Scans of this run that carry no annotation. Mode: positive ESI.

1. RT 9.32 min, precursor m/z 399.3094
mz = [399.308,397.395,397.323,397.290,393.112,351.100,338.103,337.092,257.101,147.105]
ab = [100,14,21,10,11,6,14,12,11,12]

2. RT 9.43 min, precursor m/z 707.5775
mz = [707.576,366.137,365.134,337.113,310.279]
ab = [100,13,70,2,2]

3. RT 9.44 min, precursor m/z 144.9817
mz = [121.966,103.952]
ab = [100,25]

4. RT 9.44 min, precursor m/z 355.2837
mz = [355.285,353.253,353.145,310.300,245.218,235.222,171.070]
ab = [100,11,12,4,10,11,17]

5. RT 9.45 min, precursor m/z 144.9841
mz = [144.981,122.966,121.970,121.931,118.054,103.957]
ab = [100,9,50,15,11,16]

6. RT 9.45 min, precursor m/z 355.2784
mz = [355.276,353.290,353.256,353.050,253.063,237.117,222.064,179.152,164.036,152.921]
ab = [100,7,7,5,13,14,16,10,9,7]

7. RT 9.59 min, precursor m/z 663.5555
mz = [663.553,661.483,659.960,408.357,365.137,356.799,351.127,328.089,284.260,189.171]
ab = [100,1,1,1,1,1,1,1,1,1]

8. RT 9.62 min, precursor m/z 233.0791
mz = [233.079,205.073,79.877]
ab = [100,8,11]

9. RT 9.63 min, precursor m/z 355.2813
mz = [355.283,302.149,231.060,195.132]
ab = [100,13,4,10]

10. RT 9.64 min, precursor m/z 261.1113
mz = [261.112,245.154,183.138]
ab = [100,27,41]

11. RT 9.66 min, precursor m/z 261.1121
mz = [193.067,183.114]
ab = [100,89]

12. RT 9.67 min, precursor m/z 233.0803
mz = [191.890,146.940,123.077]
ab = [100,90,92]

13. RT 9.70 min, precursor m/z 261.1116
mz = [261.110,251.915,175.089]
ab = [100,15,14]

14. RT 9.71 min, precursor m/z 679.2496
mz = [367.150,366.142,365.139,364.952,338.110,337.106,337.001,283.267]
ab = [3,19,100,4,9,39,3,5]

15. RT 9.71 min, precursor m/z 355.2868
mz = [355.288,351.651,338.352]
ab = [100,7,6]

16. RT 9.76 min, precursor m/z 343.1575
mz = [341.234,301.038,289.228,270.173,164.081,163.886,163.076,132.962]
ab = [7,6,10,5,20,4,100,6]

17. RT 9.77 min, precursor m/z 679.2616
mz = [677.583,367.148,367.110,366.138,365.136,365.022,339.115,338.111,337.107,337.027]
ab = [4,4,4,23,100,3,6,8,64,4]

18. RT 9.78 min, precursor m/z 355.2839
mz = [355.287,222.030,171.142]
ab = [100,15,11]

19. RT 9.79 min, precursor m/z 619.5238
mz = [619.522,617.509,617.467,539.962,477.977,477.361,340.199,340.050,311.843,305.166]
ab = [100,3,3,3,2,2,2,2,2,2]

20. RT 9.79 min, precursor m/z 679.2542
mz = [677.534,366.141,365.136,365.036,338.070,337.105,163.077,117.089]
ab = [3,22,100,7,5,31,3,3]

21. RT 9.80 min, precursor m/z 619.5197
mz = [619.524,617.581,616.988,337.118,337.078,337.046,305.157,283.269,228.915,202.151]
ab = [100,3,2,3,3,3,4,3,3,2]

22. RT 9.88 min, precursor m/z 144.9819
mz = [122.966,121.969,103.942,103.051]
ab = [15,100,21,15]

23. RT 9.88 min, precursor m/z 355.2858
mz = [355.281,353.254,353.182,285.207,283.129,190.892,181.115,171.031]
ab = [100,14,6,6,5,9,7,11]

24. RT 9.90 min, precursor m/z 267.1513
mz = [267.158,267.123,266.104,266.017]
ab = [100,14,11,11]

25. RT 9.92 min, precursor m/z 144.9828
mz = [144.981,131.963,122.965,121.964,121.932,105.937,103.954]
ab = [79,12,7,100,11,4,15]

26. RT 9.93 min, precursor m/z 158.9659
mz = [158.969,116.971,91.979,90.976]
ab = [29,10,26,100]

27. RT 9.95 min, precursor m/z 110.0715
mz = [110.071,98.960]
ab = [100,8]

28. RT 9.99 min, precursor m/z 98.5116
mz = [98.509,86.011]
ab = [100,26]

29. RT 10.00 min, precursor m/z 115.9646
mz = [115.965,110.961,106.941,105.941]
ab = [100,40,50,66]

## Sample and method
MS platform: maXis
Study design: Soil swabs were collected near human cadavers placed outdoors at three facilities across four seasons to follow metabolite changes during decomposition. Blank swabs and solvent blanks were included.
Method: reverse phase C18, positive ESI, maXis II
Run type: blank
Title: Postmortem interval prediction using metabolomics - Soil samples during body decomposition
